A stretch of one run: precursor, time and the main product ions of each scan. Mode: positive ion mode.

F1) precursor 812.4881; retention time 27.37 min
Ion m/z	72.9640	87.0480	100.0500	104.8550	184.1330	186.0440	506.4120	507.3870	524.4190	525.4050	528.4280	529.4310	547.4111	630.6420
I	12	680	21	81	999	28	34	44	71	102	26	45	11	60

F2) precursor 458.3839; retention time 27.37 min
Ion m/z	56.9681	71.0720	88.0400	89.0540	102.0510	121.0730	127.1681	135.0940	139.1021	142.0901	143.0630	152.9820	177.0000	180.8360	181.1550	184.8600	188.8890	199.0860	203.1181	208.9841	223.1471	308.2260	315.3051	334.3611	345.3100	388.9000	402.1660	402.4730
I	75	208	126	66	67	47	999	103	96	39	52	142	83	80	267	43	54	234	554	47	59	495	130	38	48	54	158	77

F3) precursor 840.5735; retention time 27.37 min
Ion m/z	86.0751	87.0201	124.9750	147.1280	162.9900	184.0510	184.9350	186.0820	187.0771	212.1710	252.9800	267.0890	305.9450	333.4081	506.3620	507.4410	525.3400	528.2870	528.6830	529.3461	575.9190	578.4941	629.6620	656.6710	658.4540	765.6981	769.7130	782.5550
I	124	19	42	24	22	999	293	93	21	47	18	22	45	19	26	45	35	49	49	95	19	22	24	24	23	19	20	46

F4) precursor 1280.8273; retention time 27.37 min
Ion m/z	105.1190	183.9681	253.2890	264.3161	273.9600	274.9040	291.8360	446.9320	452.4881	459.0580	479.5230	504.8750	534.2610	571.7090	617.7801	628.7940	629.5790	630.7590	631.1710	631.7980	646.7480	647.9310	651.6241	680.4640	804.3121	814.3340	822.0840	1248.3400
I	88	234	183	914	75	74	79	94	112	67	83	81	125	75	145	421	999	128	73	92	103	83	122	73	114	141	70	63

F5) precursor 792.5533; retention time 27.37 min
Ion m/z	86.0971	125.0170	146.9590	184.0831	185.0851	314.3310	314.8920	315.3670	316.3451	588.5911	610.6930	652.5760	734.6021	775.4771	776.3990
I	44	11	28	644	98	214	19	999	899	17	76	46	71	22	419

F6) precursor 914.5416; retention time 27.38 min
Ion m/z	86.1170	88.0381	93.0090	104.0900	108.9240	121.0541	142.0790	184.0440	221.1580	241.9740	243.0520	244.2280	283.9250	287.0170	287.7440	288.1330	309.3311	389.2220	469.4250	506.4090	507.2590	507.9731	528.1700	528.4880	529.2160	529.5250	613.5490	870.6730
I	528	260	125	145	89	131	999	500	86	148	127	83	105	208	141	154	84	102	131	407	238	91	276	540	234	309	85	188

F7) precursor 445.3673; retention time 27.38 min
Ion m/z	57.0741	58.0471	72.0640	73.0420	81.0550	91.0841	95.0661	96.9931	121.0950	122.1460	139.1060	140.1090	149.0941	167.0830	185.1001	186.1370	202.1410	203.0891	204.1241	221.1371	223.1010	225.1060	239.0920	241.1710	325.0250	341.0020	343.0050	358.9390
I	112	20	35	147	24	129	20	24	60	24	145	64	135	100	260	138	21	999	600	23	33	52	37	20	42	104	30	610

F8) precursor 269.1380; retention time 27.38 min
Ion m/z	54.9650	55.9450	56.9420	58.8950	69.0160	70.9920	82.1061	83.0260	84.0231	85.0920	88.0360	89.0950	95.0080	95.9350	99.0311	100.1011	109.0490	111.1210	122.9870	142.9640	153.9690	158.0480	169.0711	200.1010	210.1491	228.0421	242.2571	253.2681
I	670	154	737	94	98	610	76	113	93	131	121	78	140	112	999	675	127	122	99	93	180	320	80	115	229	111	189	181

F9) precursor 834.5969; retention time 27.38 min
Ion m/z	71.0701	86.1190	93.1100	95.1190	125.0390	146.9830	184.1561	314.3181	469.2390	491.3480	506.5081	550.3630	629.6810	651.1351	651.6390	774.4130	775.6140
I	18	193	10	13	19	345	854	79	16	45	10	10	239	22	999	17	410

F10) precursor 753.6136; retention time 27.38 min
Ion m/z	86.0960	87.0891	125.0010	184.0591	184.9991	186.0421	570.6040	572.5881	696.5361
I	40	10	14	999	292	109	92	19	16

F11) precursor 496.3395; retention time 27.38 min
Ion m/z	57.0140	59.9701	104.0920	183.7770	184.1320	258.1910	313.3500	327.1200	328.1100	383.2230	384.1980	419.2860	439.2680	439.8240	440.2761	478.3781
I	23	12	699	38	999	20	36	84	130	182	464	16	129	28	806	185

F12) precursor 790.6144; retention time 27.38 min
Ion m/z	86.0640	87.0620	124.9570	184.1370	185.0480	186.1010	187.0891	188.0590	607.5590	649.5270	731.5590
I	66	14	12	999	289	277	57	14	19	29	47

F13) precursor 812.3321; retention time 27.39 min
Ion m/z	86.9980	88.0980	99.9520	183.7950	185.9480	506.4450	524.4690	528.4250	629.6351
I	74	244	11	999	16	41	88	44	33

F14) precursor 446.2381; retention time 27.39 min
Ion m/z	56.9740	68.9301	73.0140	74.0831	91.1011	92.0970	99.0731	119.0690	139.1380	148.9960	150.0400	167.0000	167.9660	185.1400	186.2201	203.1760	204.0470	205.1450	223.9830	225.0680	226.0900	284.9700	340.9180	341.8130	342.1650	359.0700	360.0721	430.0900
I	48	49	247	61	250	65	999	59	57	237	72	165	76	65	112	256	243	127	44	73	63	61	68	106	74	312	998	44

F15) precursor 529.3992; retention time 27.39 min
Ion m/z	68.9950	86.0710	87.0140	102.0971	104.1040	109.0061	110.9911	121.0950	127.0890	149.0841	161.1050	183.9491	185.0630	203.0661	264.1871	285.3020	316.6931	341.3210	347.2861	369.2910	389.3020	409.3150	418.2570	471.2691	474.3140	512.3450	512.7290	513.4710
I	17	69	22	57	744	25	34	16	22	22	15	999	257	164	32	24	15	16	26	224	20	20	19	28	20	186	48	14

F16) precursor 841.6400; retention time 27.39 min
Ion m/z	86.0420	87.0720	104.0350	124.9310	184.0240	185.0331	186.0151	212.0520	306.9431	307.3661	336.0461	341.3730	377.3511	381.3100	383.1100	469.1950	528.3940	528.8620	607.1380	616.6990	627.5980	656.6170	740.6780	782.4611	783.2380	789.0710	823.3600	841.6430
I	24	22	14	14	999	388	144	22	27	29	16	15	14	17	13	12	68	14	13	15	20	36	13	28	18	19	13	66

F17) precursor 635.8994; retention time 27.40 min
Ion m/z	66.9820	69.0640	78.9830	81.0500	83.0760	92.9980	95.0720	96.9550	107.0411	121.1101	307.3660	335.2630	337.3540	338.2610	339.2591	340.3590	399.7810	427.7580	441.7470	442.7090	469.8000	497.8410	510.7840	511.8101	526.7300	553.9210	600.4310	600.7510
I	225	211	198	480	305	268	410	314	224	326	554	179	680	999	607	688	351	540	262	175	493	199	233	465	390	396	246	370

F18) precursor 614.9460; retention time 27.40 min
Ion m/z	81.0261	354.4081	354.7230	355.0650	358.1220	369.4120	369.8250	370.4500	370.8000	380.8800	381.9661	382.7501	383.3800	383.8050	394.7391	397.3630	397.7870	424.7290	425.1960	439.7370	440.1040	466.9001	481.7560	482.1670	508.7850	523.7520	524.0950	551.0341
I	37	35	324	253	43	30	49	45	31	33	37	999	39	34	39	119	288	590	109	209	110	407	205	89	376	101	119	260

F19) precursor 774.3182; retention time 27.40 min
Ion m/z	104.1441	125.0601	147.0690	184.1010	185.0890	186.0921	294.3391	314.3810	316.3820	385.2640	392.3160	593.6060	652.6170
I	11	17	15	999	284	106	16	74	304	139	49	11	10

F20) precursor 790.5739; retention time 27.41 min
Ion m/z	125.0080	184.0480	185.0741	186.0410	187.0660	607.5690	649.5930	731.5020
I	19	999	172	171	39	23	25	33

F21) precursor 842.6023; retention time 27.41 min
Ion m/z	71.0401	81.0650	86.0761	91.0580	93.0020	94.9741	97.0980	104.1161	105.0631	123.1140	125.0160	147.0150	160.9441	184.1071	185.1491	186.0151	307.3050	445.2701	453.1851	478.2340	504.3551	586.3640	603.4660	637.6160	659.5710	660.0380	783.5920	784.1630
I	54	62	179	16	26	19	46	54	16	25	26	407	19	999	51	51	58	18	18	26	25	18	38	133	577	17	780	20

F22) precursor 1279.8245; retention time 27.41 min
Ion m/z	97.1120	184.0400	254.0350	265.0630	274.0570	318.3390	321.1720	382.1980	478.4441	479.0910	557.8710	575.7480	583.4590	586.9041	617.7420	618.5680	629.4370	630.0471	646.0110	648.0290	648.5551	696.7980	724.6200	741.6990	776.5850	822.8590	889.9400	909.7770
I	44	999	81	43	51	57	86	51	75	51	79	90	70	34	36	36	49	244	51	79	234	58	56	54	88	55	39	32

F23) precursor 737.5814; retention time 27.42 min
Ion m/z	69.0790	71.0120	81.0330	86.0571	95.0021	111.0630	123.1041	124.9880	146.9731	184.0461	184.9120	186.0810	186.9940	264.2431	265.2041	439.0941	495.2540	496.0621	496.4330	548.6680	551.4500	552.3751	591.5920	607.4250	608.2650	608.5991	613.5480	664.5980
I	16	15	17	33	23	23	14	19	366	999	81	90	18	23	15	18	67	53	30	19	45	103	201	25	63	70	427	56

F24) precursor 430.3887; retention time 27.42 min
Ion m/z	56.9960	70.9940	83.0580	85.0970	95.0320	99.0440	123.1351	149.0660	150.0320	163.0800	164.1450	165.0950	166.0030	175.1111	177.0560	178.1110	191.1080	192.0580	202.1700	205.1340	206.0150	216.1261	219.0760	220.1170	318.3640	359.8940	402.4180	412.4180
I	97	115	42	76	45	35	60	61	40	172	101	999	515	65	102	57	100	71	64	120	94	53	90	60	39	100	58	45

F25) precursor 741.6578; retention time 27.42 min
Ion m/z	69.0550	70.9980	83.0800	86.0571	87.0700	95.0411	97.1031	109.0060	121.1020	135.0370	146.9600	184.1030	185.0140	186.0590	279.2240	280.2090	314.3890	337.2280	535.6771	536.4611	536.8950	558.3940	600.1830	600.5910	681.5681	682.5610	683.2180	741.6500
I	50	83	41	170	27	66	57	31	26	28	394	337	119	88	115	127	26	35	26	157	96	95	29	269	87	999	36	492

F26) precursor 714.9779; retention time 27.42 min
Ion m/z	384.8300	396.6870	398.8640	399.8201	400.9050	424.6820	425.8680	426.7970	441.4940	441.8640	467.8890	468.8420	469.2431	472.8461	483.8141	496.7850	510.9070	514.7830	521.7890	536.8600	537.7311	538.1180	542.9111	563.9120	564.9460	578.9800	592.0601	605.9221
I	999	95	205	226	154	123	81	903	85	195	152	570	185	160	244	75	766	358	207	172	116	84	287	130	99	445	124	295

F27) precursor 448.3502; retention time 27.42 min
Ion m/z	57.0650	71.0070	72.0611	72.9101	73.9870	90.9820	98.9850	99.9860	133.0580	135.1131	148.9581	149.9980	166.9850	169.0540	171.1591	199.1751	294.3600	327.8680	344.9831	358.7310	359.9430	360.2890	360.8000	362.0360	370.0471	413.2080	430.3721	431.4350
I	201	188	81	74	68	125	97	69	118	67	999	385	58	67	114	211	66	67	116	135	123	57	127	479	60	73	81	67

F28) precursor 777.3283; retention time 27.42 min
Ion m/z	79.0871	81.0561	91.0250	93.0771	105.0210	107.0900	119.1121	121.1291	131.1651	133.1190	147.0291	184.0630	185.0361	186.0320	187.0311	294.3151	295.2870	307.3660	308.3781	314.2910	315.3020	316.3181	317.3560	385.2900	386.2810	392.3250	393.2791	760.3340
I	44	48	42	56	40	25	37	32	33	26	25	999	318	204	35	52	51	30	28	48	57	131	88	430	525	150	144	91

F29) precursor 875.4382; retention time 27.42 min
Ion m/z	81.0540	84.9450	86.0370	100.0851	126.9511	184.1170	185.1480	186.0161	267.9611	285.0280	306.2400	314.3160	345.0680	376.9730	402.1170	428.1530	464.4840	465.2630	483.0840	483.4710	488.0630	592.5950	692.4390	693.0550	740.6381	817.6100	842.5990	875.4370
I	68	92	154	59	58	999	203	76	153	72	70	127	51	45	50	59	85	117	46	50	64	92	320	84	81	59	70	94

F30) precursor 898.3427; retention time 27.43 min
Ion m/z	86.9920	125.0581	184.0320	185.1150	217.1880	242.8861	243.9791	262.0780	282.3440	287.0291	308.2301	324.3801	467.7620	490.0810	490.4060	491.3310	492.4001	596.1800	603.7970	637.8530	709.2260	715.2770	718.9380	786.8990	789.4800	793.2140	839.0140	898.3430
I	63	340	999	43	59	87	50	51	50	121	132	47	45	67	128	89	68	52	52	48	45	60	53	49	62	45	62	137

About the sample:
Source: Homo sapiens
Instrument: Orbitrap Eclipse
Preparation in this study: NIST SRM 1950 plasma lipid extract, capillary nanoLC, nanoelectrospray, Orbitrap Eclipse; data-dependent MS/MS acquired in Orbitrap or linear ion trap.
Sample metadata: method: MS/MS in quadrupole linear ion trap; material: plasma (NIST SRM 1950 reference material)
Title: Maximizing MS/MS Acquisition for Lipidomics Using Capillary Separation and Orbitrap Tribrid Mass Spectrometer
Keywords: lipidomics, nanoLC, tribrid instrument
